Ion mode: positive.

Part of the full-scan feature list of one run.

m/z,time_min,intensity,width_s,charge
801.155,5.67,5.1e2,4,1
803.174,5.67,8.5e1,4,-
567.130,5.68,1.5e2,3,1
741.145,5.70,1.4e2,5,-
741.138,5.71,1.4e2,4,-
689.152,5.72,9.7e2,4,1
771.145,5.75,2.3e2,4,1
411.014,5.78,1.9e2,4,1
579.090,5.80,1.3e2,4,-
557.122,5.83,4.1e2,4,1
699.137,6.05,2.6e2,4,1
659.148,6.07,1.4e2,4,-
689.154,6.13,2.9e2,6,1
557.123,6.23,8.5e1,5,1
158.961,6.27,1.2e2,68,-
287.043,6.27,1.4e2,3,-
430.103,6.33,9.4e1,4,-
761.166,6.39,1.8e3,4,1
796.199,6.39,4.7e2,5,1
801.156,6.39,3.1e2,4,1
873.102,6.39,1.2e2,5,-
824.224,6.39,1.0e2,5,-
557.124,6.40,7.9e2,5,1
558.126,6.40,2.7e2,4,1
802.153,6.41,1.3e2,4,1
419.071,6.47,9.4e1,5,-
158.961,7.04,1.3e2,53,-
331.059,7.07,1.0e3,5,-
332.069,7.07,2.5e2,7,1
527.119,7.12,4.0e2,6,1
301.060,7.13,1.2e2,6,-
383.132,7.13,1.2e2,6,-
679.385,7.13,9.9e1,6,-
351.194,7.14,6.5e2,6,-
710.312,7.14,5.6e2,6,-
293.197,7.14,5.6e2,6,1
364.115,7.14,1.8e2,6,1
149.133,7.14,1.0e2,6,-
714.328,7.14,8.4e1,5,-
712.319,7.15,1.8e2,5,-
266.051,7.15,8.4e1,6,-
713.325,7.16,2.2e2,6,-
713.318,7.17,1.9e2,4,-
715.313,7.17,8.5e1,7,-
275.185,7.18,8.4e2,7,-
711.319,7.18,4.1e2,6,-
195.133,7.18,2.7e2,6,-
276.194,7.18,2.0e2,6,1
352.203,7.18,1.7e2,6,-
681.363,7.18,1.5e2,6,-
527.119,7.28,2.5e2,8,-
158.961,7.42,1.3e2,29,-
195.132,7.56,3.7e2,8,-
717.352,7.56,2.8e2,7,1
714.342,7.57,7.0e2,7,1
353.209,7.57,6.3e2,8,-
296.219,7.57,1.6e2,7,-
685.395,7.57,1.6e2,7,-
149.132,7.57,1.5e2,8,-
507.333,7.57,1.2e2,7,1
385.147,7.59,1.2e2,7,-
213.144,7.59,1.0e2,7,-
366.130,7.60,9.7e1,7,1
354.216,7.61,1.7e2,6,-
266.052,7.61,1.0e2,7,-
278.211,7.61,1.0e2,7,-
295.212,7.62,6.2e2,7,-
683.418,7.62,1.2e2,8,-
719.341,7.62,1.2e2,8,-
277.203,7.63,4.0e2,7,-
598.271,7.64,2.6e2,4,-
599.276,7.64,1.8e2,3,-
179.137,7.67,5.1e2,7,-
180.145,7.67,8.7e1,7,-
483.206,7.68,2.1e2,4,-
279.080,7.68,1.3e2,8,-
197.149,7.71,1.8e2,7,-
238.060,7.71,1.5e2,6,-
271.075,7.71,9.5e1,8,-
482.200,7.72,3.7e2,6,1
269.073,7.72,1.3e2,7,-
485.210,7.72,9.3e1,5,1
158.961,7.78,1.4e2,5,-
549.265,7.91,3.9e2,9,-
567.274,7.91,1.8e2,9,-
301.242,7.93,9.4e1,10,-
638.193,7.94,1.1e2,7,-
550.269,7.96,1.2e2,10,-
158.961,8.23,1.3e2,28,-
158.962,8.38,1.2e2,38,-
418.197,9.06,1.3e2,13,-
388.162,9.07,1.9e2,11,1
409.138,9.07,1.6e2,3,-
432.212,9.08,2.8e2,13,-
409.139,9.12,1.7e2,7,-
387.156,9.14,6.2e2,11,-
418.200,9.14,1.3e2,4,1
158.962,9.19,1.2e2,42,-
415.187,10.01,1.0e2,6,-
460.241,10.02,1.1e2,10,-
